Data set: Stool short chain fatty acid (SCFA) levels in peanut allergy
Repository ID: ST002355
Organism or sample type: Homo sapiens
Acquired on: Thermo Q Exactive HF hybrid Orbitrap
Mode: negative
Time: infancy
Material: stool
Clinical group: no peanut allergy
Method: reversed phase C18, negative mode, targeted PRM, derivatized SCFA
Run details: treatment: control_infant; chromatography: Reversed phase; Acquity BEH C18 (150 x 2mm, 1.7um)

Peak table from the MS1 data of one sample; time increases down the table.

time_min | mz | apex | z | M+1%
7.97 | 352.9884 | 5.9e3 | - | -
7.98 | 361.0136 | 6.1e3 | - | -
7.98 | 235.9913 | 2.2e4 | - | -
7.98 | 228.9636 | 8.0e3 | - | -
7.98 | 309.8704 | 7.8e3 | - | -
7.98 | 424.8189 | 6.7e3 | - | -
7.98 | 285.0370 | 6.1e3 | - | -
7.99 | 227.0111 | 9.7e3 | - | -
7.99 | 185.0814 | 7.8e3 | - | -
7.99 | 305.9182 | 6.7e3 | - | -
7.99 | 295.0214 | 6.0e3 | - | -
7.99 | 155.9307 | 5.3e3 | - | -
7.99 | 215.1287 | 1.3e4 | - | -
7.99 | 356.9998 | 6.3e3 | - | -
7.99 | 295.0413 | 6.1e3 | - | -
7.99 | 323.0792 | 1.1e4 | - | -
7.99 | 226.9275 | 5.9e3 | - | -
7.99 | 251.8224 | 5.6e3 | - | -
8.00 | 166.9262 | 1.1e4 | - | -
8.00 | 207.0248 | 9.5e3 | - | -
8.00 | 384.9948 | 8.3e3 | - | -
8.00 | 372.1571 | 7.4e3 | - | -
8.01 | 229.1322 | 1.9e4 | - | -
8.01 | 236.7589 | 9.5e3 | - | -
8.01 | 201.0541 | 8.0e3 | - | -
8.01 | 216.9928 | 5.3e3 | - | -
8.01 | 371.0153 | 9.6e3 | - | -
8.01 | 153.0161 | 6.8e3 | - | -
8.02 | 190.9933 | 1.6e4 | - | -
8.02 | 233.0045 | 1.3e4 | - | -
8.02 | 365.0248 | 1.1e4 | - | -
8.02 | 369.0194 | 7.7e3 | - | -
8.02 | 185.0227 | 7.0e3 | - | -
8.02 | 187.0183 | 1.5e4 | - | -
8.02 | 353.0246 | 1.5e4 | - | -
8.02 | 325.0325 | 1.4e4 | - | -
8.02 | 287.0164 | 1.2e4 | - | -
8.02 | 195.0048 | 7.8e3 | - | -
8.03 | 235.8613 | 2.4e4 | - | -
8.03 | 301.0483 | 1.1e4 | - | -
